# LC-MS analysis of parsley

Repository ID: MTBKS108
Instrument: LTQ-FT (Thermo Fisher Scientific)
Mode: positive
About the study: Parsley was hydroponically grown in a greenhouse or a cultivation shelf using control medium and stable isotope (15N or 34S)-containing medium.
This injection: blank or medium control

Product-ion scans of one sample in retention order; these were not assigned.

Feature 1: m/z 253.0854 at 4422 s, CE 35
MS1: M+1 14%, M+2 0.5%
128.9061=9
151.0341=100
152.0331=6
167.0441=5
184.9544=6
197.0817=5
225.1966=7
238.1395=21
239.1136=5

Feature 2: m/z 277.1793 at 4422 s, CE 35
235.1362=100

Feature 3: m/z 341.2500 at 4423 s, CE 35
247.2655=5
305.2365=4
323.2407=100

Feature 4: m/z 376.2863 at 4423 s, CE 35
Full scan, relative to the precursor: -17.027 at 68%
179.0609=23
204.2039=19
210.9865=27
234.2240=20
301.2493=15
312.3415=46
317.1174=16
319.6553=26
324.2377=20
330.9112=52
340.9694=100
345.2422=39
359.2786=73
372.2080=31

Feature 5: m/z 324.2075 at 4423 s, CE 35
268.1049=100

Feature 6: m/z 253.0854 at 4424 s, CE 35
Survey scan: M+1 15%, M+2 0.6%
128.9590=11
151.0233=100
151.9297=37
197.1600=4
225.0623=8
226.1496=8
238.0544=15
239.0482=11

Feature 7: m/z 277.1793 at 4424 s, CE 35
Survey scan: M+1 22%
235.1527=100

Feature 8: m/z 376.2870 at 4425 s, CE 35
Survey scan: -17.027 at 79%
108.9759=16
150.9854=8
154.9187=16
156.9233=14
211.2274=9
249.1177=9
288.2637=10
302.1468=49
320.1536=10
330.3186=26
334.9965=8
340.8920=25
358.6608=100
359.4243=16

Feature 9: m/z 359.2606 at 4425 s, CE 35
122.8880=5
154.9701=5
247.2135=6
251.2130=16
255.1608=6
270.2985=6
271.1227=8
285.0938=5
287.1319=7
315.7659=5
323.3564=9
328.0294=6
341.1097=100
341.7434=5

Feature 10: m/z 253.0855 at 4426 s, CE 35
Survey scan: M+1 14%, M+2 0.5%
129.0662=7
150.9237=100
151.9808=45
197.0833=5
225.0404=6
226.1268=6
238.0237=16
239.1110=15

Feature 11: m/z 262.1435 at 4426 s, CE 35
146.0815=12
202.1079=32
203.2413=10
206.0793=100
247.0803=69

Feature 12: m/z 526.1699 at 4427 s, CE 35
195.0599=23
269.0485=22
293.1214=21
303.1060=21
357.3721=25
399.1779=19
408.4164=21
441.0214=23
446.4531=23
464.1913=20
466.7111=23
501.8375=19
508.1088=100
509.2353=34

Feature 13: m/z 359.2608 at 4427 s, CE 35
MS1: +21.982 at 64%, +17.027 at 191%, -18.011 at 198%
203.1242=5
251.2769=14
265.1979=4
296.1061=5
313.2298=5
315.3525=7
323.1263=9
341.1700=100

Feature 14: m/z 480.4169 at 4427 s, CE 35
249.0956=13
281.0950=15
299.8105=13
309.6850=15
388.1934=12
406.3852=25
423.3936=24
438.3213=14
439.8297=17
444.5181=14
445.1707=14
462.2216=100
463.2317=26
470.7330=30

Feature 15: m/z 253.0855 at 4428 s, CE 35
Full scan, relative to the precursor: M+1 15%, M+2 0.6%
129.0235=2
150.9390=23
152.0150=7
167.2010=1
225.0977=2
226.1766=1
238.1667=3
239.1427=2
253.0882=100

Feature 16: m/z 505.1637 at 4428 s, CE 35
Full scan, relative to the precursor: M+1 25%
181.2307=10
211.0573=9
253.1975=100
268.8604=12
283.2998=7
294.3510=10
391.2724=7
393.4225=8
469.3593=13
486.5338=37
487.4279=37
488.1958=14
489.0628=12
496.1206=10

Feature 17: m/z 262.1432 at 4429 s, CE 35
145.9572=10
202.1240=27
203.1837=9
206.0605=100
247.2332=63

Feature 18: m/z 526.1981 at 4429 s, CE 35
297.0783=18
334.9562=21
352.3536=19
353.2042=68
390.0648=24
414.1185=21
435.2255=23
437.0536=25
469.9284=30
479.4404=21
484.7516=21
507.3547=23
508.7800=100
509.5273=30

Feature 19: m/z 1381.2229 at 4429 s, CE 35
1305.4281=100

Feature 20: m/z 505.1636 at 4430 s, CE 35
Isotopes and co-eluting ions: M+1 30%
253.1152=100
254.9968=6
259.2271=8
283.1516=11
289.2888=6
333.2074=7
365.1051=7
431.2588=8
447.4646=9
459.5111=14
461.5218=7
481.8431=7
486.5265=9
487.4548=39

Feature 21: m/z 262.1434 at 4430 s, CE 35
146.0537=11
202.0874=28
203.1745=9
206.0342=100
247.0277=66
262.1447=9

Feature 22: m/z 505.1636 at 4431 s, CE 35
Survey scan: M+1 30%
253.0881=47
254.0633=100
259.1810=22
334.2234=15
345.9819=28
379.3770=27
446.1073=26
447.2968=34
464.3907=28
469.4994=31
470.3334=36
487.3701=16
488.5401=81
494.6020=20

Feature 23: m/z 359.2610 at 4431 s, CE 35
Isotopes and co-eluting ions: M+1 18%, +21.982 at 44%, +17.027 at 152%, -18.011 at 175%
174.9475=4
251.2549=9
264.9744=8
323.1425=7
324.2993=5
341.1765=100
342.0804=5

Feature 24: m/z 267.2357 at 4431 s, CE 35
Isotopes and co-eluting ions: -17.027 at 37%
95.0735=8
142.0538=10
169.1098=36
202.8767=11
208.9521=47
210.8272=14
213.1686=9
219.0913=8
221.1317=14
222.9598=9
239.2570=47
249.1423=100
250.9293=40
252.0147=31

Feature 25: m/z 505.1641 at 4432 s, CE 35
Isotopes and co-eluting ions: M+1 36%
253.1678=100
269.1800=10
317.3832=22
349.9180=16
407.3227=33
417.3970=45
430.2924=12
431.3223=13
445.3369=10
447.2061=48
458.9507=17
461.3872=11
486.4260=13
487.0747=46

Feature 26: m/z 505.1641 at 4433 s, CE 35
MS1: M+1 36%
254.1106=64
393.3076=17
405.3389=28
417.3257=27
418.3730=22
439.3226=16
445.5021=21
447.4987=22
453.5227=19
459.9603=26
471.0888=20
487.4425=22
488.2827=100
489.2824=48

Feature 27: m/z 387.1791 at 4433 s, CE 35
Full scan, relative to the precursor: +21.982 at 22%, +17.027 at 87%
119.0695=13
126.8985=14
137.1254=12
181.0482=14
183.1359=15
239.1830=13
255.2296=38
262.7665=21
265.0695=13
281.0912=57
312.9849=15
353.3526=11
369.2175=100
370.0356=14

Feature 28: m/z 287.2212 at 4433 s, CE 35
147.0985=8
168.8659=7
173.0394=11
184.8888=15
187.0312=20
201.1165=7
203.1898=8
223.0961=23
225.1823=23
229.1940=23
241.2637=10
245.3007=20
255.1210=100
271.1019=11

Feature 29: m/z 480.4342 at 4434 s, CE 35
252.8702=42
337.3364=32
350.3555=19
377.9418=40
418.3814=27
420.1294=17
424.2755=19
431.0005=21
434.2198=54
439.0258=19
445.0193=25
450.8528=18
462.2765=100
463.1358=34

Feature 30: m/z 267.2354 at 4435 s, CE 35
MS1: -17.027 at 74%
109.0710=21
123.0474=12
168.8995=20
203.1582=12
209.1203=20
211.1670=10
221.0961=19
225.0633=12
231.0819=13
238.8856=30
249.2243=100
250.9043=46
251.9751=21
264.8735=16

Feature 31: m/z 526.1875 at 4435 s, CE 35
239.2585=29
255.0577=25
273.9841=23
327.2960=47
353.2462=61
406.6917=28
425.1935=31
467.8463=32
491.4760=37
495.0563=28
507.3589=50
508.2639=100
512.0691=27
517.5301=43

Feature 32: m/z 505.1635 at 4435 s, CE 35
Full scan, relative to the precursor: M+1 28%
207.0698=43
254.3126=16
327.3259=23
387.8121=22
429.2277=33
432.6740=17
447.0947=21
449.8310=29
471.0020=45
472.0546=17
474.1630=54
487.5898=100
488.3721=28
489.7099=38

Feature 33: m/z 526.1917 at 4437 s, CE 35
282.2367=35
292.8375=31
294.2379=48
325.1032=41
335.0838=33
438.4692=100
463.9203=35
465.4573=59
469.0625=32
480.1365=51
494.9992=36
507.3159=40
508.4910=77
509.4391=40

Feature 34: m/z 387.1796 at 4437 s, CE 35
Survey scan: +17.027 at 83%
126.8867=36
181.0036=16
183.0764=21
191.2155=25
236.9788=26
245.1628=38
255.1484=84
263.1191=39
265.1209=20
270.8950=16
281.0238=44
313.3651=27
315.2102=16
369.3466=100

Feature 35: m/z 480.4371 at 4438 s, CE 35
350.8818=24
365.3196=43
366.3491=29
378.3476=23
401.1403=23
408.4397=17
412.9826=17
417.3671=62
418.4447=25
421.6526=26
436.4292=27
439.5017=21
462.3255=100
470.7742=22

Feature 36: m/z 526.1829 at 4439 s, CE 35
351.2684=28
353.2443=74
367.2602=66
434.9047=37
436.2548=51
451.5538=63
466.5247=54
480.3605=32
483.8525=59
490.4121=47
507.4362=56
508.2935=100
509.2276=67
510.1589=57

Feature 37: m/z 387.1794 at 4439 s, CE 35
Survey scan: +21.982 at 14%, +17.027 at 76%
119.0677=20
126.9765=32
181.0668=25
197.2473=21
245.0995=21
255.0839=69
262.9678=32
281.0436=100
297.1920=16
341.2674=38
351.3598=36
368.2469=32
369.2462=69
370.2061=25

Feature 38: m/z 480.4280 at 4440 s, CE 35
236.2498=14
238.1339=15
252.9946=23
337.3984=15
385.2756=16
419.4637=23
420.3641=23
422.4832=17
423.3481=33
439.4123=28
444.3090=36
445.2206=22
462.3946=100
463.3725=31

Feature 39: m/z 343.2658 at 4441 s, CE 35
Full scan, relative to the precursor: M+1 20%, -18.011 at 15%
307.2245=4
325.2341=100

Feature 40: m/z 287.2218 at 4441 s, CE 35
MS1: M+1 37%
111.1028=34
124.9543=22
175.0249=21
177.1175=8
187.0030=11
188.9959=8
222.9932=18
225.0431=36
227.0271=13
229.8319=10
241.0732=27
255.1985=85
269.3194=100
271.0854=10

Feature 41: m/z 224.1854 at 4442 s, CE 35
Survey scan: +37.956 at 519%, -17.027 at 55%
182.9274=100
207.1014=55
207.9765=11

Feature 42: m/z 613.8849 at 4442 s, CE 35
277.2831=27
300.8411=25
309.0329=54
309.9632=23
407.7613=25
441.0699=37
481.3694=25
483.3276=56
493.3951=20
510.2823=23
539.3306=35
553.4418=30
555.4763=21
595.3029=100

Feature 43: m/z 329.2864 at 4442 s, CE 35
123.0789=6
137.0219=5
180.9700=6
183.0206=9
196.8791=5
250.9195=16
253.0141=24
255.1372=30
267.0735=11
269.2072=7
270.8381=5
293.2719=6
297.0028=9
311.2061=100

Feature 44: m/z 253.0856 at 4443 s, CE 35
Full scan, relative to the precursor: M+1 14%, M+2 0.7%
129.0061=15
150.9494=100
225.1256=15
235.1418=5
238.0815=21

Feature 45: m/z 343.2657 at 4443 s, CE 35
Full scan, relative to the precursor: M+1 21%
307.1593=5
325.2366=100

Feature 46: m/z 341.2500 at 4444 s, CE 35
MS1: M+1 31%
247.1889=6
323.2168=100

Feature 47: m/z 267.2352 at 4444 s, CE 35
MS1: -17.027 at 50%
97.1045=9
108.9426=11
123.0358=12
142.9753=13
160.9026=9
169.1399=28
175.1532=8
179.0697=11
209.2404=45
219.1300=12
221.1048=15
249.0585=100
250.9700=44
252.1251=13

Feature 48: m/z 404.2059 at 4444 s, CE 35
195.0069=8
211.0370=6
251.3124=5
262.1210=6
337.3809=10
341.2407=22
355.2815=45
359.1886=12
363.2338=10
367.6845=8
369.0698=13
376.8154=7
385.9134=60
387.1523=100

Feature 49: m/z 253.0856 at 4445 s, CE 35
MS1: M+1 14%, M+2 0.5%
129.0901=13
150.9201=100
167.0746=6
197.1480=5
225.1726=7
235.1522=4
238.1520=21

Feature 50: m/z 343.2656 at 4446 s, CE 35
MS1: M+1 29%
325.2393=100

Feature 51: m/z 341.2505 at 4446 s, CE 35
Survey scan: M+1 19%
323.1971=100

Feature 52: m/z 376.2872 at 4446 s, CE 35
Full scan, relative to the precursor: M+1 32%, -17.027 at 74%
151.0746=16
281.1697=16
290.1279=17
311.3088=16
318.2592=24
319.1722=37
324.9249=17
327.0163=17
330.0988=23
331.2333=34
335.1741=31
341.2358=66
348.3244=20
359.3157=100

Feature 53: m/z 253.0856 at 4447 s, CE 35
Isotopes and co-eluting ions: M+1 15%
129.0392=8
150.9413=100
184.8649=5
197.0854=4
225.0757=10
238.1873=17

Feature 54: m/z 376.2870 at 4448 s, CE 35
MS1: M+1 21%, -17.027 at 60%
127.1510=14
184.8522=25
227.1702=19
239.2076=16
245.2858=15
292.0915=14
315.9052=24
320.3162=16
334.9864=16
340.8467=100
348.2143=14
358.3246=90
359.2353=90
366.8251=14

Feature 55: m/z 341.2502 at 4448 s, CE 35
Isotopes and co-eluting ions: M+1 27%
247.2704=5
323.2688=100

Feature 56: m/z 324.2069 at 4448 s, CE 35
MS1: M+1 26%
268.0957=100

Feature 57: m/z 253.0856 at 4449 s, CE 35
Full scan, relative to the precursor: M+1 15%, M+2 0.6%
128.9796=9
130.0405=4
150.9692=100
152.0128=43
225.0337=10
226.1598=7
237.9098=14
239.1405=12

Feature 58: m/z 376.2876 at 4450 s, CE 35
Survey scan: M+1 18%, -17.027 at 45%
179.1452=26
223.2334=48
231.1160=34
299.2102=22
312.2333=23
313.8746=22
318.8861=35
322.1311=24
327.0555=36
340.1221=74
341.1809=100
353.9243=31
359.3749=26
361.2112=28

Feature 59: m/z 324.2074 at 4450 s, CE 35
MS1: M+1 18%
268.1670=100

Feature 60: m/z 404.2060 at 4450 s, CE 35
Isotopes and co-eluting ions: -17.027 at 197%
222.0757=8
230.1292=8
240.2108=8
264.9083=19
316.2076=12
341.3756=38
344.2153=19
351.1731=8
355.1689=23
359.1710=10
369.0232=31
376.0961=12
386.3965=83
387.1073=100
